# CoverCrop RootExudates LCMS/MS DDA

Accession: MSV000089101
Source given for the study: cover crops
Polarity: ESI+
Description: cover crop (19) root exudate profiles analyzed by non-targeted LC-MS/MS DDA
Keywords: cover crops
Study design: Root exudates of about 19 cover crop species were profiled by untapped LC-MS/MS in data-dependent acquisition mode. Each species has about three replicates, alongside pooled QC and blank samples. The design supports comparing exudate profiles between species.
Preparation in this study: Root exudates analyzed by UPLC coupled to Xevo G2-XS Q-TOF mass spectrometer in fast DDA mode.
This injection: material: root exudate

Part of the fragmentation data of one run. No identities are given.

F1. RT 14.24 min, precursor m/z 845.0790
peak_mz|norm. int.
221.0859|1
339.0754|2
440.3086|2
549.5859|1
575.4951|1
602.8348|1
664.2106|2
689.0411|1
778.2034|1
845.0786|100

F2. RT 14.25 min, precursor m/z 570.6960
peak_mz|norm. int.
89.0595|46
165.0261|89
206.1323|46
328.1962|41
405.2000|52
442.2334|41
460.2330|50
484.0660|46
488.9306|50
529.2887|100

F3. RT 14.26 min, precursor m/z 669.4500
peak_mz|norm. int.
147.0609|8
160.0697|8
270.9955|8
343.0320|8
431.0857|18
533.4441|8
583.4125|11
651.5155|8
656.8173|7
669.4571|100

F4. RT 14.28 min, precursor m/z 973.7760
peak_mz|norm. int.
685.7125|6
780.5297|7
879.5768|9
973.7693|100

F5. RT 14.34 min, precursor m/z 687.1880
peak_mz|norm. int.
207.0306|18
223.0893|17
343.0151|40
344.0051|30
344.0223|43
356.0714|28
357.0684|17
429.0829|20
431.0943|82
432.0874|100

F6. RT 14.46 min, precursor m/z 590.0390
peak_mz|norm. int.
189.0164|40
197.0761|38
250.9055|28
269.2190|29
298.2715|100
390.2834|28
451.3963|28

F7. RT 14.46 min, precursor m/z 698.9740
peak_mz|norm. int.
83.0559|5
273.1813|4
279.1866|5
296.2588|4
373.1216|4
431.9098|6
481.4449|4
533.3247|6
663.2820|5
698.9795|100

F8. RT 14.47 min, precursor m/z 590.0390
peak_mz|norm. int.
145.9992|100
292.1132|55
369.2298|64
370.0957|91
507.9332|55

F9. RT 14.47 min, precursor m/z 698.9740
peak_mz|norm. int.
135.0625|14
323.1856|11
381.1733|13
409.3764|12
451.2728|14
459.2820|18
495.4486|13
510.4077|11
698.9721|100

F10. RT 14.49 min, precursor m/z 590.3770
peak_mz|norm. int.
82.0788|100
427.2185|71
488.9406|42
501.5708|42
527.4688|38
531.4136|46
551.1808|42

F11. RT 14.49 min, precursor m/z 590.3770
peak_mz|norm. int.
249.1337|7
259.0462|8
335.9330|9
489.3946|10
500.1978|6
590.3853|100

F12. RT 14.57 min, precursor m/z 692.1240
peak_mz|norm. int.
233.1766|6
244.0542|6
358.3038|11
363.9375|6
531.4247|7
549.3746|9
610.9601|7
674.6316|6
692.1190|100
